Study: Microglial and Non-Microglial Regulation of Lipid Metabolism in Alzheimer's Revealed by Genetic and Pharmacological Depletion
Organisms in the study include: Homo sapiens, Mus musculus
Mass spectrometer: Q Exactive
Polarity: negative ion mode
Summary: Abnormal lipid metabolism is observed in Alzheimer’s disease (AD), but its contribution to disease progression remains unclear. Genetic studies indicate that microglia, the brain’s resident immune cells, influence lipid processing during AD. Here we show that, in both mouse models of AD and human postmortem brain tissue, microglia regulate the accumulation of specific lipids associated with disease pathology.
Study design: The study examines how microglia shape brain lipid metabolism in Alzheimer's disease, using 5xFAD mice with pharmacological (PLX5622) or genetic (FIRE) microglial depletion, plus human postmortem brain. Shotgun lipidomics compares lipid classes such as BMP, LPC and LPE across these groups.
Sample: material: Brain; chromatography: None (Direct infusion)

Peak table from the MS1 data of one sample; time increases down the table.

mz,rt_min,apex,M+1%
738.537,3.38,2.2e4,-
668.960,3.38,2.2e4,-
852.934,3.38,2.2e4,-
873.593,3.38,2.2e4,-
684.470,3.38,2.2e4,-
851.588,3.38,2.2e4,-
878.635,3.38,2.1e4,-
781.570,3.38,2.1e4,-
838.517,3.38,2.0e4,-
873.636,3.38,2.0e4,-
890.680,3.38,2.0e4,-
976.925,3.38,2.0e4,-
632.445,3.38,1.9e4,-
718.956,3.38,1.9e4,-
565.366,3.38,1.8e4,-
926.928,3.38,1.8e4,-
506.322,3.38,1.8e4,-
893.617,3.38,1.7e4,-
640.343,3.38,1.6e4,-
784.440,3.38,1.6e4,-
780.581,3.38,1.6e4,-
758.566,3.38,1.6e4,-
752.941,3.38,1.5e4,-
786.943,3.38,1.5e4,-
685.587,3.38,1.4e4,-
807.608,3.38,1.4e4,-
821.932,3.38,1.4e4,-
864.564,3.39,3.1e4,-
892.925,3.39,1.7e4,-
958.917,3.39,1.5e4,-
817.550,3.39,8.8e3,-
792.932,3.40,1.9e4,-
631.540,3.41,8.8e3,-
795.530,3.42,2.0e4,-
700.597,3.42,9.1e3,-
818.606,3.43,9.7e3,-
591.399,3.43,8.2e3,-
511.370,3.43,7.4e3,-
768.455,3.44,1.0e4,-
684.603,3.44,8.8e3,-
509.213,3.45,8.9e3,-
658.435,3.45,8.4e3,-
796.596,3.45,7.3e3,-
760.483,3.47,7.2e3,-
892.642,3.48,5.8e4,-
850.567,3.48,5.0e4,29
861.592,3.48,4.4e4,-
782.525,3.48,3.9e4,-
819.547,3.48,3.5e4,-
609.946,3.48,2.8e4,-
880.610,3.48,2.8e4,-
901.540,3.48,2.7e4,-
851.522,3.48,2.6e4,-
902.598,3.48,2.5e4,-
902.634,3.48,2.4e4,-
619.285,3.48,2.3e4,-
792.933,3.48,2.2e4,-
866.499,3.48,2.0e4,-
776.495,3.48,1.9e4,-
772.580,3.48,1.9e4,-
518.970,3.48,1.8e4,-
858.923,3.48,1.8e4,-
709.940,3.48,1.8e4,-
689.482,3.48,1.7e4,-
843.590,3.48,1.6e4,-
913.575,3.48,1.5e4,-
803.575,3.48,1.5e4,-
857.535,3.48,1.4e4,-
654.556,3.48,1.3e4,-
911.558,3.48,1.3e4,-
741.500,3.48,1.3e4,-
633.501,3.48,1.3e4,-
770.932,3.48,1.3e4,-
696.476,3.48,1.2e4,-
742.494,3.48,1.2e4,-
892.529,3.48,1.2e4,-
732.551,3.48,1.2e4,-
835.573,3.48,1.2e4,-
987.837,3.49,2.2e4,-
704.941,3.49,1.8e4,-
820.538,3.49,1.1e4,-
833.544,3.49,6.6e3,-
889.667,3.50,1.3e4,-
659.516,3.50,1.3e4,-
867.517,3.50,1.2e4,-
506.322,3.50,1.1e4,-
864.612,3.51,1.4e4,-
673.478,3.51,1.1e4,-
565.366,3.51,1.1e4,-
916.506,3.51,8.5e3,-
770.424,3.51,6.7e3,-
685.551,3.51,6.7e3,-
807.570,3.52,1.0e4,-
715.565,3.54,7.1e3,-
551.313,3.55,7.1e3,-
805.592,3.55,6.1e3,-
849.543,3.55,5.2e3,-
886.504,3.57,7.5e3,-
810.558,3.57,5.7e3,-
736.526,3.57,5.1e3,-
640.343,3.58,1.0e4,-
851.588,3.58,9.8e3,-
851.653,3.58,7.9e3,-
821.606,3.58,7.4e3,-
831.627,3.58,7.1e3,-
616.504,3.58,7.0e3,-
681.575,3.58,6.5e3,-
810.596,3.58,8.2e3,-
795.592,3.58,6.4e3,-
851.570,3.58,6.2e3,-
758.566,3.60,7.9e3,-
698.509,3.60,6.6e3,-
820.578,3.60,2.8e3,-
902.542,3.61,6.8e3,-
659.547,3.61,6.0e3,-
549.228,3.63,4.4e3,-
521.213,3.63,4.0e3,-
822.558,3.64,2.6e4,-
812.537,3.64,2.3e4,-
752.555,3.64,1.5e4,-
760.582,3.64,1.1e4,-
545.318,3.64,1.0e4,-
794.504,3.64,9.3e3,-
820.639,3.64,8.7e3,-
881.616,3.64,8.4e3,-
783.566,3.64,7.8e3,-
916.650,3.64,7.6e3,-
738.536,3.64,7.4e3,-
796.595,3.64,7.4e3,-
684.471,3.64,6.8e3,-
824.540,3.64,6.7e3,-
888.502,3.64,6.5e3,-
507.197,3.64,6.2e3,-
875.652,3.64,5.5e3,-
780.581,3.65,8.5e3,-
872.516,3.65,8.0e3,-
867.665,3.65,7.4e3,-
862.552,3.65,8.5e3,-
700.598,3.65,5.9e3,-
869.542,3.65,4.6e3,-
701.509,3.66,6.1e3,-
725.526,3.66,5.3e3,-
772.581,3.67,1.2e4,-
741.499,3.67,1.0e4,-
866.515,3.67,9.7e3,-
902.598,3.67,9.4e3,-
718.536,3.67,6.5e3,-
849.543,3.67,5.9e3,-
860.522,3.67,5.2e3,-
875.924,3.68,1.1e4,-
631.485,3.68,1.1e4,-
822.630,3.68,8.2e3,-
926.928,3.68,7.0e3,-
681.575,3.68,6.0e3,-
821.643,3.68,5.7e3,-
511.371,3.68,5.5e3,-
748.546,3.68,4.8e3,-
865.567,3.71,7.8e3,-
818.950,3.71,4.8e3,-
925.921,3.72,9.0e3,-
878.634,3.72,6.3e3,-
942.804,3.72,5.2e3,-
748.523,3.73,4.8e4,-
835.605,3.73,7.5e3,-
992.917,3.73,7.1e3,-
886.920,3.73,6.4e3,-
735.534,3.73,5.7e3,-
627.528,3.73,5.4e3,-
641.525,3.73,4.3e3,-
872.670,3.73,4.3e3,-
538.268,3.74,1.0e4,-
598.429,3.74,7.6e3,-
849.572,3.74,7.5e3,-
838.517,3.74,6.4e3,-
776.494,3.74,6.3e3,-
805.592,3.74,4.2e3,-
720.936,3.75,9.7e3,-
880.614,3.75,7.9e3,-
746.558,3.75,7.8e3,-
888.932,3.75,7.4e3,-
987.916,3.75,6.4e3,-
960.930,3.75,6.2e3,-
804.934,3.75,5.7e3,-
568.264,3.75,5.3e3,-
525.244,3.75,5.2e3,-
551.314,3.75,4.8e3,-
510.377,3.75,4.8e3,-
814.514,3.75,4.4e3,-
838.632,3.76,1.6e4,-
952.928,3.76,8.7e3,-
842.929,3.76,7.8e3,-
688.945,3.76,6.5e3,-
955.927,3.76,6.1e3,-
877.585,3.76,6.1e3,-
507.233,3.76,5.6e3,-
809.606,3.76,5.5e3,-
573.481,3.76,5.3e3,-
958.917,3.76,5.3e3,-
908.920,3.76,5.1e3,-
583.288,3.76,5.1e3,-
793.544,3.77,8.9e3,-
523.228,3.77,6.7e3,-
621.353,3.77,6.4e3,-
903.638,3.77,6.4e3,-
579.445,3.77,6.3e3,-
684.471,3.77,5.6e3,-
599.423,3.77,5.0e3,-
655.559,3.77,4.8e3,-
736.437,3.79,5.8e3,-
511.228,3.79,4.4e3,-
714.504,3.79,3.4e3,-
537.244,3.79,2.7e3,-
640.343,3.82,4.4e3,-
864.502,3.83,7.3e3,-
574.475,3.83,5.0e3,-
565.366,3.83,4.7e3,-
651.472,3.83,3.5e3,-
742.936,3.84,6.4e3,-
781.569,3.84,6.4e3,-
628.379,3.84,5.5e3,-
655.504,3.84,5.2e3,-
616.504,3.84,4.3e3,-
568.445,3.84,2.9e3,-
901.540,3.85,1.3e4,-
916.649,3.85,7.3e3,-
899.524,3.85,4.8e3,-
875.653,3.85,3.6e3,-
803.575,3.85,3.5e3,-
692.483,3.86,4.3e3,-
791.596,3.86,8.6e3,-
623.282,3.86,6.7e3,-
754.533,3.86,3.9e3,-
625.317,3.87,5.4e3,-
784.440,3.87,5.0e3,-
553.240,3.89,5.2e3,-
703.544,3.89,4.6e3,-
588.952,3.89,4.6e3,-
618.963,3.89,4.3e3,-
738.536,3.90,4.3e3,-
650.400,3.91,7.4e3,-
942.922,3.91,6.3e3,-
760.483,3.91,6.2e3,-
531.302,3.91,5.3e3,-
714.504,3.91,4.5e3,-
718.534,3.92,6.8e3,-
888.932,3.92,6.5e3,-
921.925,3.92,5.2e3,-
911.557,3.92,4.5e3,-
859.658,3.93,4.5e3,-
926.928,3.95,4.8e3,-
642.556,3.95,2.0e3,-
633.448,3.96,5.1e3,-
851.570,3.96,4.4e3,-
